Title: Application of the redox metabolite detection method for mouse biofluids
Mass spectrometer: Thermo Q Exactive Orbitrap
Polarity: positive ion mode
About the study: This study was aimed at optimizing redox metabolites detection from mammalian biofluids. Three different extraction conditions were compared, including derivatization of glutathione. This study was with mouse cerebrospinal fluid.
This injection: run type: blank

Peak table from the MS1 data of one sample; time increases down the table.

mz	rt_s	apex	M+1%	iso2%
898.782	239	2.2e4	-	-
270.315	239	2.0e4	-	-
120.044	239	1.9e4	-	-
174.112	239	1.4e4	-	-
242.284	241	2.2e4	-	-
194.154	241	1.9e4	-	-
710.627	241	1.7e4	-	-
376.305	241	1.6e4	-	-
288.253	241	1.5e4	-	-
278.903	241	1.4e4	-	-
165.091	242	2.3e4	-	-
75.093	242	2.0e4	-	-
195.138	242	1.9e4	-	-
149.013	242	1.4e4	-	-
277.179	245	2.3e4	-	-
929.833	245	2.3e4	-	-
449.293	245	2.1e4	-	-
159.065	245	1.8e4	-	-
221.138	245	1.8e4	-	-
230.175	245	1.6e4	-	-
638.570	245	1.6e4	-	-
170.165	245	1.5e4	-	-
933.863	247	2.2e4	-	-
166.107	247	1.6e4	-	-
187.133	248	2.1e4	-	-
157.086	248	1.9e4	-	-
490.400	248	1.8e4	-	-
293.195	248	1.8e4	-	-
154.123	250	1.9e4	-	-
154.086	250	1.5e4	-	-
346.310	251	2.0e4	-	-
200.172	253	1.9e4	-	-
907.768	253	1.9e4	-	-
892.829	253	1.5e4	-	-
170.154	253	1.4e4	-	-
145.122	254	2.2e4	-	-
629.553	254	2.0e4	-	-
872.766	254	2.0e4	-	-
832.239	256	1.8e4	-	-
196.105	256	1.7e4	-	-
698.253	256	1.4e4	-	-
685.615	257	2.3e4	-	-
103.131	257	2.2e4	-	-
835.755	257	2.1e4	-	-
665.464	257	1.9e4	-	-
425.363	257	1.9e4	-	-
156.102	257	1.8e4	-	-
400.350	257	1.8e4	-	-
121.086	257	1.8e4	-	-
88.021	257	1.5e4	-	-
752.513	259	2.0e4	-	-
227.200	259	2.0e4	-	-
319.078	259	1.9e4	-	-
477.397	259	1.8e4	-	-
863.785	259	1.6e4	-	-
151.075	260	1.9e4	-	-
111.092	260	1.5e4	-	-
159.065	262	2.2e4	-	-
305.171	262	2.1e4	-	-
167.154	262	1.8e4	-	-
158.173	263	2.3e4	-	-
760.218	263	2.3e4	-	-
338.341	263	1.9e4	-	-
75.093	263	1.8e4	-	-
417.376	263	1.8e4	-	-
898.781	263	1.7e4	-	-
179.128	265	1.9e4	-	-
317.149	266	2.3e4	-	-
277.237	266	1.9e4	-	-
238.180	266	1.8e4	-	-
294.263	266	1.7e4	-	-
229.199	268	2.3e4	-	-
181.159	268	2.1e4	-	-
853.801	268	2.0e4	-	-
452.393	268	1.9e4	-	-
197.117	268	1.6e4	-	-
357.146	268	1.6e4	-	-
207.174	268	1.6e4	-	-
907.769	269	2.3e4	-	-
223.096	269	1.8e4	-	-
193.002	269	1.6e4	-	-
175.132	271	1.8e4	-	-
378.357	272	2.0e4	-	-
766.689	272	1.9e4	-	-
780.705	272	1.8e4	-	-
278.247	272	1.5e4	-	-
137.060	272	1.5e4	-	-
601.522	274	2.3e4	-	-
657.584	274	2.2e4	-	-
120.089	274	2.0e4	-	-
782.720	274	1.8e4	-	-
626.534	274	1.8e4	-	-
284.294	274	1.8e4	-	-
120.044	274	1.5e4	-	-
663.452	276	2.2e4	-	-
752.512	276	2.1e4	-	-
125.036	276	2.0e4	-	-
304.204	277	1.7e4	-	-
148.060	277	1.6e4	-	-
137.132	279	2.3e4	-	-
145.122	279	1.9e4	-	-
527.434	279	1.9e4	-	-
129.091	279	1.8e4	-	-
382.876	280	2.3e4	-	-
346.310	280	2.2e4	-	-
186.196	280	2.2e4	-	-
422.869	280	2.0e4	-	-
411.178	280	1.9e4	-	-
288.253	280	1.6e4	-	-
224.185	282	2.3e4	-	-
234.149	282	2.1e4	-	-
293.174	282	1.9e4	-	-
933.863	282	1.9e4	-	-
738.659	282	1.6e4	-	-
809.739	283	2.3e4	-	-
238.099	283	1.9e4	-	-
490.400	283	1.9e4	-	-
275.164	283	1.7e4	-	-
277.179	285	2.3e4	-	-
165.091	285	2.0e4	-	-
128.071	285	1.8e4	-	-
156.102	285	1.6e4	-	-
144.102	285	1.6e4	-	-
334.338	286	2.2e4	-	-
210.170	286	1.8e4	-	-
187.133	289	1.4e4	-	-
863.786	289	1.3e4	-	-
806.720	289	1.3e4	-	-
293.195	291	2.1e4	-	-
195.138	291	2.1e4	-	-
284.294	291	2.1e4	-	-
358.200	291	1.9e4	-	-
549.412	291	1.6e4	-	-
140.107	292	2.1e4	-	-
138.055	292	2.0e4	-	-
238.180	292	2.0e4	-	-
426.883	292	2.0e4	-	-
199.133	292	1.7e4	-	-
624.233	292	1.6e4	-	-
183.174	292	1.5e4	-	-
256.175	294	2.2e4	-	-
601.522	294	2.0e4	-	-
197.117	294	1.4e4	-	-
388.341	295	1.8e4	-	-
242.284	297	2.2e4	-	-
288.253	297	2.1e4	-	-
200.172	297	1.4e4	-	-
141.139	298	2.2e4	-	-
270.279	298	1.9e4	-	-
449.293	298	1.5e4	-	-
489.360	300	2.2e4	-	-
626.534	300	1.9e4	-	-
657.584	300	1.7e4	-	-
75.093	300	1.6e4	-	-
164.107	300	1.5e4	-	-
361.221	300	1.4e4	-	-
180.102	301	1.7e4	-	-
377.326	301	1.7e4	-	-
294.263	301	1.6e4	-	-
180.044	301	1.6e4	-	-
452.394	303	2.0e4	-	-
120.089	303	1.7e4	-	-
322.258	303	1.5e4	-	-
125.107	304	1.6e4	-	-
179.091	304	1.4e4	-	-
211.096	304	1.2e4	-	-
234.148	306	2.0e4	-	-
343.187	306	2.0e4	-	-
195.138	306	1.9e4	-	-
174.112	306	1.8e4	-	-
285.200	306	1.6e4	-	-
410.186	307	2.3e4	-	-
87.044	307	2.0e4	-	-
72.081	307	1.2e4	-	-
329.159	309	2.0e4	-	-
111.092	309	1.9e4	-	-
270.315	310	2.1e4	-	-
199.133	310	1.8e4	-	-
698.253	310	1.8e4	-	-
154.123	310	1.6e4	-	-
121.086	310	1.3e4	-	-
99.055	312	2.3e4	-	-
752.513	312	2.1e4	-	-
317.149	313	2.2e4	-	-
91.054	313	2.1e4	-	-
212.149	313	1.8e4	-	-
293.174	315	1.8e4	-	-
275.163	315	1.6e4	-	-
580.321	315	1.5e4	-	-
422.869	315	1.4e4	-	-
151.075	316	1.9e4	-	-
200.172	316	1.9e4	-	-
601.522	316	1.9e4	-	-
230.175	316	1.8e4	-	-
358.201	316	1.7e4	-	-
148.060	316	1.7e4	-	-
243.936	316	1.4e4	-	-
213.185	318	2.1e4	-	-
238.099	318	1.9e4	-	-
259.190	318	1.7e4	-	-
439.381	318	1.7e4	-	-
179.143	318	1.6e4	-	-
118.065	319	2.0e4	-	-
159.100	319	1.7e4	-	-
293.195	319	1.6e4	-	-
227.163	319	1.4e4	-	-
539.163	321	2.2e4	-	-
145.122	321	2.2e4	-	-
198.112	321	2.2e4	-	-
137.096	321	2.1e4	-	-
294.263	321	1.5e4	-	-
191.111	321	1.5e4	-	-
189.122	321	1.4e4	-	-
326.377	322	2.4e4	-	-
832.238	322	1.9e4	-	-
490.400	322	1.6e4	-	-
906.841	324	1.6e4	-	-
120.044	325	2.2e4	-	-
549.412	325	1.9e4	-	-
319.078	325	1.7e4	-	-
129.091	327	1.9e4	-	-
74.098	327	1.9e4	-	-
234.134	327	1.9e4	-	-
137.060	327	1.2e4	-	-
425.363	330	2.1e4	-	-
165.091	330	1.9e4	-	-
90.091	331	1.9e4	-	-
712.643	331	1.6e4	-	-
71.086	331	1.5e4	-	-
177.112	333	2.2e4	-	-
277.237	333	2.2e4	-	-
476.198	333	1.9e4	-	-
230.175	333	1.8e4	-	-
396.915	333	1.7e4	-	-
326.146	333	1.7e4	-	-
170.117	334	2.3e4	-	-
120.089	334	2.1e4	-	-
223.096	334	2.0e4	-	-
121.086	334	1.4e4	-	-
130.065	334	1.3e4	-	-
125.107	336	1.9e4	-	-
284.331	336	1.9e4	-	-
180.102	336	1.9e4	-	-
137.132	336	1.4e4	-	-
179.128	337	2.3e4	-	-
471.105	337	2.0e4	-	-
170.154	337	1.9e4	-	-
221.117	339	2.0e4	-	-
319.284	339	1.9e4	-	-
906.842	339	1.8e4	-	-
129.127	339	1.8e4	-	-
103.956	339	1.7e4	-	-
144.102	339	1.6e4	-	-
165.127	339	1.6e4	-	-
334.337	342	1.8e4	-	-
875.786	342	1.6e4	-	-
238.180	343	1.9e4	-	-
682.596	343	1.5e4	-	-
137.025	345	2.0e4	-	-
338.341	345	1.7e4	-	-
275.164	345	1.5e4	-	-
490.400	345	1.5e4	-	-
288.253	345	1.5e4	-	-
201.112	345	1.3e4	-	-
224.185	346	2.3e4	-	-
133.101	346	2.1e4	-	-
358.201	346	1.9e4	-	-
277.179	346	1.9e4	-	-
213.148	346	1.7e4	-	-
236.172	346	1.5e4	-	-
116.071	346	1.4e4	-	-
212.164	348	2.2e4	-	-
180.044	348	1.9e4	-	-
361.222	348	1.9e4	-	-
834.235	348	1.9e4	-	-
270.279	348	1.5e4	-	-
657.585	348	1.3e4	-	-
372.318	349	2.1e4	-	-
293.195	349	2.0e4	-	-
148.060	349	1.8e4	-	-
221.074	349	1.8e4	-	-
449.293	349	1.7e4	-	-
832.238	349	1.6e4	-	-
157.086	349	1.4e4	-	-
864.799	349	1.2e4	-	-
198.001	351	2.2e4	-	-
87.044	351	2.1e4	-	-
196.105	351	1.8e4	-	-
223.169	351	1.5e4	-	-
218.936	351	1.5e4	-	-
220.133	351	1.5e4	-	-
426.883	351	1.4e4	-	-
314.146	352	2.2e4	-	-
820.736	352	1.7e4	-	-
131.107	352	1.6e4	-	-
174.112	354	2.0e4	-	-
222.112	354	1.9e4	-	-
297.242	354	1.8e4	-	-
496.420	354	1.7e4	-	-
242.284	354	1.6e4	-	-
489.360	354	1.6e4	-	-
254.175	354	1.4e4	-	-
317.149	355	2.3e4	-	-
111.092	355	2.1e4	-	-
116.107	355	2.0e4	-	-
297.082	355	1.7e4	-	-
444.404	355	1.6e4	-	-
111.055	355	1.6e4	-	-
416.214	355	1.6e4	-	-
283.225	355	1.3e4	-	-
125.036	357	2.3e4	-	-
151.075	357	1.8e4	-	-
294.263	357	1.7e4	-	-
294.206	357	1.2e4	-	-
129.091	358	2.0e4	-	-
189.123	358	1.9e4	-	-
371.162	360	1.4e4	-	-
141.066	360	1.3e4	-	-
116.071	360	1.3e4	-	-
452.394	361	1.9e4	-	-
167.143	361	1.5e4	-	-
158.081	361	1.3e4	-	-
337.143	363	2.3e4	-	-
355.116	363	1.9e4	-	-
202.933	363	1.8e4	-	-
200.201	365	2.2e4	-	-
223.096	365	1.7e4	-	-
794.720	365	1.6e4	-	-
476.321	366	2.0e4	-	-
601.522	366	1.9e4	-	-
131.118	366	1.7e4	-	-
144.102	366	1.6e4	-	-
698.253	366	1.3e4	-	-
408.368	368	2.0e4	-	-
187.096	368	1.8e4	-	-
231.159	368	1.8e4	-	-
388.341	368	1.6e4	-	-
230.175	368	1.5e4	-	-
218.936	369	2.0e4	-	-
133.101	369	1.8e4	-	-
185.092	369	1.6e4	-	-
102.055	369	1.5e4	-	-
194.154	369	1.4e4	-	-
411.179	369	1.3e4	-	-
294.263	371	2.3e4	-	-
489.360	371	2.2e4	-	-
238.180	371	2.1e4	-	-
832.239	371	1.6e4	-	-
410.185	371	1.5e4	-	-
186.160	371	1.5e4	-	-
175.131	371	1.4e4	-	-
159.065	372	1.9e4	-	-
319.284	372	1.9e4	-	-
91.054	372	1.8e4	-	-
149.096	372	1.6e4	-	-
133.086	372	1.2e4	-	-
182.009	374	2.2e4	-	-
288.253	374	1.5e4	-	-
181.159	374	1.4e4	-	-
906.841	374	1.2e4	-	-
851.786	375	1.9e4	-	-
212.149	377	1.9e4	-	-
187.133	377	1.8e4	-	-
194.147	377	1.5e4	-	-
476.198	378	1.9e4	-	-
165.127	378	1.2e4	-	-
270.315	380	2.2e4	-	-
221.138	380	1.9e4	-	-
140.107	380	1.8e4	-	-
278.247	380	1.7e4	-	-
334.338	380	1.6e4	-	-
300.201	381	1.8e4	-	-
836.767	381	1.6e4	-	-
284.294	383	1.9e4	-	-
96.957	383	1.4e4	-	-
550.216	384	2.1e4	-	-
121.101	386	2.0e4	-	-
116.071	387	1.8e4	-	-
234.148	387	1.8e4	-	-
905.830	387	1.6e4	-	-
256.175	387	1.6e4	-	-
141.127	387	1.4e4	-	-
752.513	389	2.0e4	-	-
90.091	389	2.0e4	-	-
333.299	389	1.8e4	-	-
221.074	389	1.7e4	-	-
141.139	389	1.7e4	-	-
270.279	389	1.6e4	-	-
103.956	389	1.5e4	-	-
522.384	389	1.4e4	-	-
249.169	389	1.4e4	-	-
125.060	389	1.4e4	-	-
684.611	390	2.1e4	-	-
177.112	390	2.0e4	-	-
293.174	390	1.9e4	-	-
164.107	390	1.7e4	-	-
223.096	392	2.1e4	-	-
137.132	392	1.9e4	-	-
557.246	392	1.9e4	-	-
425.363	392	1.9e4	-	-
